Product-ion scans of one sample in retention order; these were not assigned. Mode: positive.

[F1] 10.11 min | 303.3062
105.962 31
107.090 34
135.054 34
192.232 30
235.131 31
241.153 25
250.851 28
261.902 22
287.192 25
301.125 100
301.204 27
301.294 24
303.310 42

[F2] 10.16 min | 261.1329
205.089 5
246.189 5
261.130 100

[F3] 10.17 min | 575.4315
149.091 8
185.130 9
245.115 11
247.125 11
395.312 8
396.342 9
417.261 11
477.239 10
503.248 13
535.271 21
540.331 9
551.266 9
573.401 10
575.427 100

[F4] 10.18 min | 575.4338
109.062 4
156.110 4
164.120 4
245.114 5
324.039 4
472.192 4
492.247 4
507.345 4
508.137 4
556.983 4
572.398 4
573.337 14
573.404 5
575.429 100

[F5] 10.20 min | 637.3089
171.788 11
339.286 11
362.932 22
430.921 18
498.444 10
550.266 13
565.293 11
569.325 15
578.293 35
579.290 19
594.927 12
633.449 12
635.449 18
637.302 100

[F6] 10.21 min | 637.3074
226.948 11
463.212 11
498.899 10
559.258 19
561.283 17
569.304 18
575.618 10
578.289 13
579.289 29
634.426 13
634.476 15
635.416 12
635.492 12
637.302 100

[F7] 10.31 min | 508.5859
226.950 8
306.894 4
352.110 3
358.217 5
359.208 3
371.157 4
376.229 6
437.234 4
442.865 5
483.768 4
498.750 5
499.758 5
505.379 7
508.580 100

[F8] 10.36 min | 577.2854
91.074 20
421.228 24
435.237 19
477.222 24
503.240 87
504.244 22
504.757 19
505.246 38
520.333 18
521.265 29
549.286 100
550.285 72
574.311 21
575.423 50

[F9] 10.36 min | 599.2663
121.059 8
158.967 8
226.946 8
239.074 9
261.187 8
329.318 8
468.357 10
546.216 8
549.239 8
595.383 12
595.844 8
596.403 20
597.420 10
599.262 100

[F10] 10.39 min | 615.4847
112.100 8
219.139 11
284.899 8
286.219 15
328.174 10
339.850 9
357.083 10
597.417 9
611.426 14
611.921 37
612.430 9
613.343 26
613.437 17
615.480 100

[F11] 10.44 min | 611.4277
133.981 9
200.952 10
243.943 11
301.218 10
362.926 14
409.387 9
574.359 9
577.282 12
579.891 10
588.390 10
608.885 9
608.993 12
609.302 22
611.423 100

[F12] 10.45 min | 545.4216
226.955 8
257.205 8
279.130 8
286.222 8
320.159 7
348.736 8
419.275 8
458.296 8
481.256 13
539.360 9
541.512 10
543.258 8
543.386 9
545.418 100

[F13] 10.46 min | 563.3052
226.950 13
282.104 8
362.928 7
435.256 6
447.215 9
463.247 5
489.272 8
535.270 20
535.307 25
536.263 6
536.316 8
561.281 6
561.397 16
563.302 100

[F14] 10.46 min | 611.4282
111.081 9
226.951 13
243.174 10
344.219 9
437.769 10
523.349 8
577.284 11
582.299 8
582.342 10
605.922 8
609.313 15
609.399 13
609.455 12
611.423 100

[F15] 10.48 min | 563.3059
226.955 14
362.923 10
430.923 10
433.197 10
434.287 13
435.252 8
447.219 17
461.242 15
492.400 18
534.265 9
535.306 11
536.309 9
561.400 18
563.301 100

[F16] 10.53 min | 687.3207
226.950 3
509.188 3
527.210 6
542.231 4
642.282 9
643.286 5
644.284 4
683.437 6
684.442 9
684.650 8
685.449 4
685.467 3
685.653 6
687.316 100

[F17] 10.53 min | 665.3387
226.952 24
283.262 14
503.248 16
549.288 29
559.268 76
560.275 39
561.276 18
587.268 18
588.265 15
593.273 13
619.290 28
620.289 16
663.477 20
665.332 100

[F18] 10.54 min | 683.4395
445.271 17
460.407 18
509.183 21
527.204 56
542.226 27
594.285 25
600.272 17
641.273 37
642.284 41
643.286 55
679.500 25
680.397 17
680.505 31
683.434 100

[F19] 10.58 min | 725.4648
134.066 21
170.047 18
183.104 18
277.219 22
451.208 24
463.273 18
531.322 24
679.410 50
680.418 18
685.447 24
707.442 24
721.512 20
723.510 26
725.458 100

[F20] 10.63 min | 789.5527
155.117 8
214.142 8
226.951 37
230.125 9
329.151 15
330.169 8
441.291 13
514.897 9
547.328 11
548.328 8
717.476 9
786.532 12
787.501 15
789.549 100

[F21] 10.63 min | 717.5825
163.115 9
177.100 9
226.953 12
374.151 9
388.781 9
519.237 12
581.292 9
660.790 10
714.350 9
715.387 21
715.462 10
715.507 12
715.581 11
717.577 100

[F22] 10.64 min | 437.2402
172.807 8
173.045 8
184.894 9
185.889 7
186.223 8
227.202 8
252.878 13
320.863 14
369.813 8
402.095 7
419.328 7
434.245 9
434.369 8
437.236 100

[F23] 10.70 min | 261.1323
155.047 2
180.148 2
190.985 3
197.124 3
201.178 3
202.228 2
205.956 2
219.107 2
243.849 2
258.111 3
259.079 4
259.115 3
259.274 3
261.131 100

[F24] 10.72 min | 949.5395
158.965 79
226.948 50
506.306 60
540.259 85
552.231 71
569.236 59
591.265 75
597.268 63
598.263 75
609.265 59
612.303 59
625.259 49
947.591 70
949.533 100

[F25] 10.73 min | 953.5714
494.232 13
526.258 13
541.279 14
552.241 24
570.258 20
597.271 20
612.294 15
613.298 24
656.275 21
685.293 16
697.414 13
950.557 13
950.604 16
953.565 100

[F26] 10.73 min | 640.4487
197.127 42
226.960 49
249.999 47
324.235 39
326.889 40
358.201 44
506.319 45
507.327 39
605.407 40
636.450 39
637.440 61
638.344 60
638.426 53
638.485 100

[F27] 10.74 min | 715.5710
191.069 6
225.168 6
226.952 8
240.235 6
325.918 6
389.220 5
425.164 5
470.376 6
567.396 5
711.651 9
712.416 6
712.662 10
713.567 14
715.563 100

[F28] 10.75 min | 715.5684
158.963 6
226.955 6
252.885 5
435.147 6
459.178 4
483.353 5
501.397 5
524.839 4
586.243 5
711.424 10
711.657 6
713.484 6
713.555 12
715.563 100

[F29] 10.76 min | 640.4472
90.979 48
226.953 48
348.193 49
378.939 55
390.187 51
442.838 49
501.032 54
507.409 55
569.299 54
570.302 68
637.405 64
637.455 100
638.469 64
638.670 58

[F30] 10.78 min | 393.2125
130.163 6
149.023 5
158.972 6
168.039 6
226.949 6
228.139 6
231.955 7
275.155 5
390.352 6
391.163 8
393.209 100

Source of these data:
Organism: Cyanobacteria
Acquired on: maXis
Preparation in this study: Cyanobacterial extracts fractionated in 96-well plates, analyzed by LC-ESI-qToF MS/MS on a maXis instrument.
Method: LC-ESI-qToF MS/MS, maXis
Data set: Cyanobacteria
MassIVE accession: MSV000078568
